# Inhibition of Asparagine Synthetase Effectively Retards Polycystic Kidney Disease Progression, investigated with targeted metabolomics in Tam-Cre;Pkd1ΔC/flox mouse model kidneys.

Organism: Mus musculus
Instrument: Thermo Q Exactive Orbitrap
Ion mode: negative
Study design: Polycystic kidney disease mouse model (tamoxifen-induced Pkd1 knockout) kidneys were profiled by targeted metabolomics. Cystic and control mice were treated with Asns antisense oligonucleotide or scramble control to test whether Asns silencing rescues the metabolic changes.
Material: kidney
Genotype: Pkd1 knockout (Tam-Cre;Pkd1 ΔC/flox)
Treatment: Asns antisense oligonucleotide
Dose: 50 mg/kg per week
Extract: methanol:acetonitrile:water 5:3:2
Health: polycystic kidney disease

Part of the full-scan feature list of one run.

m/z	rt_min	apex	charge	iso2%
369.301	3.48	2.8e5	1	-
420.153	3.48	5.8e4	-	-
221.067	3.48	5.3e4	-	-
287.994	3.49	6.1e4	-	-
136.863	3.50	1.2e5	-	-
117.933	3.50	8.4e4	-	-
570.331	3.50	5.8e4	-	-
389.326	3.50	1.9e5	-	-
512.290	3.50	5.9e4	-	-
94.981	3.51	2.1e5	-	-
313.165	3.51	5.8e4	-	-
389.292	3.51	2.1e5	-	-
97.328	3.51	8.1e4	-	-
251.060	3.51	6.2e4	-	-
538.388	3.51	5.7e4	-	-
353.342	3.52	6.4e4	-	-
474.388	3.52	1.5e5	-	-
766.511	3.52	7.1e4	-	-
737.536	3.52	6.1e4	-	-
155.866	3.52	6.1e4	-	-
687.579	3.52	5.4e4	-	-
136.863	3.53	9.0e4	-	-
863.565	3.53	6.8e4	-	-
83.025	3.54	3.5e5	-	-
106.041	3.54	3.5e5	-	-
159.939	3.55	5.5e5	-	-
136.863	3.56	1.4e5	-	-
134.897	3.56	7.4e4	-	-
243.124	3.56	6.0e4	-	-
366.218	3.56	8.1e4	-	-
99.926	3.57	2.7e5	-	-
389.296	3.57	1.4e5	-	-
115.051	3.57	5.7e4	-	-
570.466	3.57	6.0e4	-	-
78.919	3.58	5.2e5	-	-
369.268	3.58	5.3e4	-	-
367.358	3.59	2.5e5	1	-
97.328	3.59	6.6e4	-	-
136.863	3.60	1.3e5	-	-
97.328	3.60	5.9e4	-	-
342.173	3.61	1.2e5	-	-
158.935	3.61	5.7e4	-	-
80.917	3.62	5.7e5	-	-
115.921	3.62	5.3e4	-	-
590.472	3.63	2.0e5	-	-
344.175	3.63	1.5e5	-	-
214.859	3.63	1.3e5	-	-
70.816	3.63	1.1e5	-	-
130.944	3.63	1.1e5	-	-
793.536	3.63	5.7e4	-	-
757.657	3.64	5.6e5	1	-
653.459	3.64	2.9e5	1	-
523.349	3.64	1.7e5	-	-
68.174	3.64	1.3e5	-	-
429.213	3.64	1.1e5	-	-
649.436	3.64	7.6e4	-	-
786.529	3.64	6.3e4	-	-
352.207	3.64	5.3e4	-	-
217.854	3.64	2.2e5	-	-
255.088	3.64	1.2e5	-	-
487.268	3.64	1.0e5	1	-
585.360	3.64	8.7e4	-	-
383.189	3.64	8.4e4	-	-
107.923	3.64	7.8e4	-	-
159.030	3.64	7.1e4	-	-
589.469	3.65	5.9e5	-	-
567.536	3.65	5.9e5	1	9
319.241	3.65	4.9e5	1	35
70.816	3.65	1.2e5	-	-
401.141	3.65	1.0e5	-	-
345.282	3.65	9.7e4	-	-
759.509	3.65	6.6e4	-	-
656.459	3.65	6.4e4	-	-
159.942	3.65	2.5e5	-	-
329.270	3.65	2.4e5	1	-
136.863	3.65	1.5e5	-	-
106.041	3.65	1.4e5	-	-
759.662	3.65	8.2e4	-	-
155.866	3.65	8.2e4	-	-
447.378	3.65	6.4e4	-	-
87.009	3.65	4.6e5	-	-
160.937	3.65	3.4e5	-	-
120.032	3.65	2.2e5	-	-
345.168	3.65	6.7e4	-	-
899.494	3.65	6.0e4	-	-
99.926	3.66	5.0e5	-	-
389.324	3.66	1.0e5	-	-
70.816	3.66	9.2e4	-	-
367.272	3.66	7.2e4	-	-
591.476	3.66	6.1e4	-	-
269.212	3.66	5.4e4	-	-
273.075	3.67	9.1e4	-	-
221.082	3.67	9.0e4	-	-
349.091	3.67	6.5e4	-	-
451.292	3.67	6.1e4	-	-
285.098	3.67	5.5e4	-	-
125.900	3.68	7.5e4	-	-
392.284	3.68	6.8e4	-	-
156.945	3.68	5.3e5	-	-
87.009	3.68	4.3e5	-	-
201.958	3.68	3.3e5	-	-
342.178	3.68	3.0e5	-	-
165.019	3.68	2.6e5	-	-
866.465	3.68	1.4e5	-	-
153.869	3.68	1.3e5	-	-
389.292	3.68	1.2e5	-	-
342.173	3.68	1.2e5	-	-
241.072	3.68	9.4e4	-	-
395.293	3.68	7.9e4	-	-
223.118	3.68	7.3e4	-	-
218.852	3.68	6.4e4	-	-
202.970	3.68	5.8e4	-	-
309.280	3.69	4.5e5	1	-
389.325	3.69	1.2e5	-	-
136.863	3.69	1.1e5	-	-
313.114	3.69	7.3e4	-	-
461.349	3.69	5.9e4	-	-
80.917	3.69	5.1e5	-	-
639.575	3.69	6.2e4	-	-
366.217	3.69	1.1e5	-	-
95.952	3.69	6.6e4	-	-
441.263	3.69	6.2e4	-	-
669.299	3.69	5.4e4	-	-
347.094	3.70	9.1e4	-	-
78.919	3.70	5.2e5	-	-
116.937	3.70	9.6e4	-	-
66.010	3.70	8.9e4	-	-
245.067	3.71	9.0e4	-	-
100.926	3.71	6.4e4	-	-
87.009	3.71	5.9e5	-	-
119.933	3.71	1.3e5	-	-
465.307	3.71	7.0e4	-	-
570.330	3.71	5.6e4	-	-
343.177	3.71	5.4e4	-	-
99.926	3.72	4.2e5	-	-
762.535	3.72	6.2e4	-	-
106.041	3.72	6.1e5	-	-
591.321	3.72	7.7e4	-	-
227.041	3.72	7.3e4	-	-
112.955	3.73	2.0e5	-	-
241.072	3.73	1.1e5	-	-
97.328	3.73	7.6e4	-	-
468.289	3.73	6.8e4	-	-
169.051	3.73	6.3e4	-	-
315.181	3.73	5.4e4	-	-
100.934	3.73	3.7e5	-	-
131.035	3.73	2.5e5	-	-
89.024	3.73	2.2e5	-	-
217.072	3.73	1.6e5	-	-
171.066	3.73	1.5e5	-	-
143.071	3.73	1.4e5	-	-
97.066	3.73	1.4e5	-	-
210.044	3.73	1.2e5	-	-
189.040	3.73	9.8e4	-	-
867.467	3.73	9.6e4	-	-
222.121	3.73	9.4e4	-	-
185.046	3.73	7.9e4	-	-
144.923	3.73	7.7e4	-	-
561.401	3.73	6.8e4	-	-
247.119	3.73	5.6e4	-	-
132.868	3.74	5.9e5	-	-
425.185	3.74	2.9e5	1	-
129.056	3.74	2.5e5	-	-
273.098	3.74	2.3e5	-	-
207.106	3.74	2.1e5	-	-
152.986	3.74	1.7e5	-	-
136.863	3.74	1.7e5	-	-
371.138	3.74	1.3e5	-	-
237.098	3.74	1.3e5	-	-
101.934	3.74	9.2e4	-	-
418.300	3.74	8.8e4	-	-
181.014	3.74	7.4e4	-	-
245.139	3.74	6.5e4	-	-
200.986	3.74	5.7e4	-	-
285.083	3.74	2.2e5	-	-
101.024	3.74	2.2e5	-	-
273.134	3.74	1.3e5	-	-
315.145	3.74	9.8e4	-	-
378.294	3.74	8.2e4	-	-
145.014	3.74	7.5e4	-	-
331.140	3.74	6.2e4	-	-
285.098	3.74	6.1e4	-	-
144.067	3.74	5.4e4	-	-
87.009	3.74	5.6e5	-	-
159.066	3.74	4.3e5	-	-
245.103	3.74	2.9e5	-	-
187.061	3.74	2.1e5	-	-
329.288	3.74	2.0e5	-	-
243.087	3.74	1.4e5	-	-
72.993	3.74	1.4e5	-	-
229.072	3.74	1.4e5	-	-
306.197	3.74	1.3e5	-	-
189.077	3.74	1.3e5	-	-
213.077	3.74	1.2e5	-	-
102.020	3.74	1.0e5	-	-
259.082	3.74	1.0e5	-	-
231.124	3.74	8.9e4	-	-
275.114	3.74	8.7e4	-	-
145.087	3.74	7.5e4	-	-
403.289	3.74	7.2e4	-	-
125.899	3.74	5.7e4	-	-
562.397	3.74	5.3e4	-	-
128.035	3.75	6.1e5	-	-
103.004	3.75	4.4e5	-	-
231.087	3.75	4.2e5	-	-
389.292	3.75	2.3e5	-	-
161.046	3.75	2.2e5	-	-
203.056	3.75	2.1e5	-	-
259.119	3.75	2.0e5	-	-
103.040	3.75	1.8e5	-	-
121.030	3.75	1.6e5	-	-
133.051	3.75	1.4e5	-	-
229.108	3.75	1.2e5	-	-
215.056	3.75	1.2e5	-	-
247.082	3.75	1.2e5	-	-
73.030	3.75	1.2e5	-	-
261.098	3.75	1.1e5	-	-
185.082	3.75	1.1e5	-	-
227.093	3.75	1.1e5	-	-
303.109	3.75	1.0e5	-	-
201.041	3.75	1.0e5	-	-
241.108	3.75	9.8e4	-	-
217.108	3.75	9.2e4	-	-
289.093	3.75	8.8e4	-	-
131.071	3.75	7.7e4	-	-
317.124	3.75	7.6e4	-	-
199.098	3.75	7.6e4	-	-
229.145	3.75	7.4e4	-	-
156.001	3.75	7.0e4	-	-
269.249	3.75	6.7e4	-	-
202.072	3.75	5.9e4	-	-
303.145	3.75	5.9e4	-	-
329.161	3.75	5.9e4	-	-
243.160	3.75	5.8e4	-	-
317.161	3.75	5.2e4	-	-
299.099	3.75	4.5e5	-	-
215.092	3.75	4.0e5	-	-
123.902	3.75	2.5e5	-	-
175.061	3.75	2.4e5	-	-
201.077	3.75	2.4e5	-	-
535.403	3.75	2.4e5	1	-
383.317	3.75	1.9e5	-	-
193.028	3.75	1.7e5	-	-
257.103	3.75	1.5e5	-	-
243.124	3.75	1.4e5	-	-
140.986	3.75	1.2e5	-	-
287.114	3.75	1.2e5	-	-
201.113	3.75	1.1e5	-	-
698.513	3.75	1.0e5	-	-
203.093	3.75	9.9e4	-	-
453.271	3.75	9.8e4	-	-
301.129	3.75	9.3e4	-	-
289.129	3.75	8.9e4	-	-
87.463	3.75	8.6e4	-	-
97.328	3.75	8.4e4	-	-
760.513	3.75	8.0e4	-	-
346.993	3.75	7.4e4	-	-
113.024	3.75	7.1e4	-	-
347.135	3.75	7.0e4	-	-
127.076	3.75	7.0e4	-	-
112.052	3.75	6.5e4	-	-
285.134	3.75	6.4e4	-	-
170.046	3.75	6.3e4	-	-
169.087	3.75	6.0e4	-	-
130.051	3.75	6.0e4	-	-
790.539	3.76	6.4e5	1	25
788.523	3.76	5.8e5	1	-
774.545	3.76	5.7e5	1	12
772.529	3.76	5.6e5	1	-
834.529	3.76	5.3e5	1	28
740.525	3.76	4.8e5	1	-
145.051	3.76	4.4e5	-	-
714.509	3.76	4.0e5	1	19
782.498	3.76	3.5e5	1	-
786.530	3.76	3.2e5	1	-
701.594	3.76	3.2e5	1	-
138.971	3.76	3.1e5	-	-
75.009	3.76	3.0e5	-	-
786.508	3.76	2.9e5	1	-
742.540	3.76	2.7e5	1	-
788.545	3.76	2.5e5	1	-
222.125	3.76	2.3e5	-	-
712.492	3.76	2.2e5	1	-
838.561	3.76	2.1e5	1	-
874.491	3.76	2.1e5	1	-
85.171	3.76	2.0e5	-	-
770.513	3.76	2.0e5	1	-
902.522	3.76	1.7e5	1	-
819.497	3.76	1.6e5	-	-
808.513	3.76	1.6e5	-	-
116.035	3.76	1.5e5	-	-
528.273	3.76	1.4e5	1	-
737.537	3.76	1.4e5	1	36
898.491	3.76	1.4e5	1	-
752.524	3.76	1.1e5	-	-
125.900	3.76	1.1e5	-	-
90.059	3.76	1.1e5	-	-
419.320	3.76	1.0e5	-	-
885.549	3.76	1.0e5	-	-
876.506	3.76	9.7e4	-	-
257.139	3.76	9.6e4	-	-
922.491	3.76	9.4e4	1	-
806.498	3.76	9.3e4	-	-
736.528	3.76	9.3e4	-	-
700.528	3.76	8.5e4	-	-
160.062	3.76	8.2e4	-	-
99.045	3.76	8.2e4	-	-
863.564	3.76	8.2e4	-	-
85.283	3.76	8.1e4	-	-
271.119	3.76	7.9e4	-	-
171.048	3.76	7.8e4	-	-
219.088	3.76	7.6e4	-	-
287.150	3.76	7.5e4	-	-
297.120	3.76	7.5e4	-	-
405.304	3.76	7.1e4	-	-
233.103	3.76	7.1e4	-	-
736.492	3.76	7.0e4	-	-
223.028	3.76	6.9e4	-	-
241.075	3.76	6.3e4	-	-
156.999	3.76	6.1e4	-	-
353.343	3.76	5.8e4	-	-
259.155	3.76	5.7e4	-	-
824.545	3.76	5.5e4	-	-
313.079	3.76	5.5e4	-	-
345.155	3.76	5.4e4	-	-
888.576	3.76	5.2e5	1	-
826.561	3.76	5.1e5	1	-
747.566	3.76	4.8e5	1	12
850.560	3.76	4.7e5	1	-
473.385	3.76	4.6e5	1	-
804.577	3.76	3.3e5	1	-
850.597	3.76	3.1e5	1	-
617.482	3.76	2.8e5	1	-
790.561	3.76	2.6e5	1	53
854.592	3.76	2.5e5	1	29
173.082	3.76	2.3e5	-	-
389.294	3.76	2.2e5	-	-
836.581	3.76	1.9e5	1	-
824.582	3.76	1.9e5	1	-
403.325	3.76	1.6e5	-	-
687.579	3.76	1.6e5	1	-
792.576	3.76	1.5e5	1	-
874.560	3.76	1.5e5	1	-
848.581	3.76	1.5e5	1	-
820.563	3.76	1.4e5	1	-
815.564	3.76	1.2e5	-	-
417.322	3.76	1.1e5	-	-
90.731	3.76	1.0e5	-	-
892.606	3.76	9.9e4	-	-
524.278	3.76	9.8e4	-	-
912.576	3.76	9.2e4	1	-
93.846	3.76	8.8e4	-	-
862.561	3.76	8.5e4	-	-
547.422	3.76	8.5e4	-	-
352.202	3.76	8.0e4	-	-
450.297	3.76	8.0e4	-	-
461.349	3.76	7.4e4	-	-
858.622	3.76	6.2e4	-	-
759.566	3.77	6.2e5	1	-
822.565	3.77	2.3e5	1	-
745.550	3.77	1.8e5	1	-
411.170	3.77	1.7e5	-	-
579.357	3.77	1.3e5	1	-
554.346	3.77	1.1e5	-	-
874.597	3.77	1.0e5	1	-
96.065	3.77	5.8e4	-	-
808.550	3.77	5.7e4	-	-
800.544	3.77	5.3e4	-	-
84.621	3.77	5.3e4	-	-
127.001	3.77	3.4e5	-	-
568.362	3.77	2.2e5	1	-
187.098	3.77	2.0e5	-	-
500.278	3.77	1.4e5	-	-
147.947	3.77	7.0e4	-	-
137.892	3.78	1.9e5	-	-
153.869	3.78	1.4e5	-	-
814.561	3.78	1.3e5	-	-
85.030	3.78	5.9e4	-	-
221.801	3.78	5.4e4	-	-
602.347	3.78	6.5e5	1	-
484.365	3.78	5.8e4	-	-
161.935	3.78	5.5e4	-	-
160.936	3.78	3.4e5	-	-
234.976	3.78	3.1e5	-	-
588.331	3.78	1.6e5	-	-
236.971	3.78	1.4e5	-	-
217.003	3.78	9.8e4	-	-
136.863	3.78	7.7e4	-	-
579.305	3.78	7.1e4	-	-
626.346	3.79	5.3e5	1	-
450.359	3.79	3.1e5	1	-
612.331	3.79	1.7e5	-	-
115.040	3.79	1.7e5	-	-
156.991	3.79	1.7e5	-	-
436.343	3.79	1.7e5	1	-
235.974	3.79	1.2e5	-	-
134.047	3.79	9.6e4	-	-
281.249	3.79	9.6e4	-	-
144.923	3.79	6.6e4	-	-
422.328	3.79	5.8e4	-	-
